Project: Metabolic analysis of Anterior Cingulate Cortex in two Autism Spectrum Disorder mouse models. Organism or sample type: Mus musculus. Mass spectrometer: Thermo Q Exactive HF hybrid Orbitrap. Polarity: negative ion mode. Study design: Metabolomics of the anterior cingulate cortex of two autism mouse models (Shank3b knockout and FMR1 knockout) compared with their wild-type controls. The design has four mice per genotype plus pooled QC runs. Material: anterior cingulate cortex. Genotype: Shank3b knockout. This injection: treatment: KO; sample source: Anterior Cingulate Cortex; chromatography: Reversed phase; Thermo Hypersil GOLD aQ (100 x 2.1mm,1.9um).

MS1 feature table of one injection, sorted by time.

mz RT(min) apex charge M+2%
385.2579 14.67 1.9e6 - -
381.2142 14.69 1.5e8 1 5
321.1930 14.69 3.9e7 1 6
305.2493 14.69 7.5e6 1 -
379.2158 14.69 3.8e6 1 -
365.2001 14.69 2.7e6 1 92
301.2183 14.69 1.4e6 - -
419.2281 14.69 1.4e6 1 -
115.9211 14.70 2.9e7 - -
335.2088 14.70 1.8e7 1 7
509.2897 14.70 8.2e6 1 6
522.2849 14.70 6.3e6 1 -
452.2795 14.70 6.0e6 1 -
866.5943 14.70 3.1e6 1 -
393.2316 14.70 2.5e6 - -
489.2790 14.70 2.5e6 1 -
513.3116 14.70 2.3e6 1 -
427.2017 14.70 1.9e6 1 14
123.0124 14.70 1.9e6 - -
589.4337 14.72 1.2e6 1 -
267.2337 14.74 4.9e7 1 2
329.2493 14.75 5.2e7 1 3
572.3008 14.75 2.6e6 1 -
580.3635 14.77 5.7e6 1 6
321.2108 14.77 5.1e6 1 -
554.3473 14.78 7.0e7 1 6
480.3112 14.78 5.2e6 1 -
473.2839 14.78 4.3e6 1 5
160.9360 14.78 4.1e6 - -
409.2363 14.78 3.8e6 1 -
816.5788 14.78 2.5e6 1 -
570.3424 14.78 2.1e6 1 -
540.3318 14.78 1.5e6 1 -
142.9254 14.78 1.4e6 - -
343.1411 14.78 1.2e6 1 -
478.2952 14.81 9.3e6 1 -
299.2602 14.81 2.5e6 1 -
750.5679 14.83 1.0e7 1 14
255.2488 14.83 8.4e6 - -
800.5829 14.83 1.2e6 - -
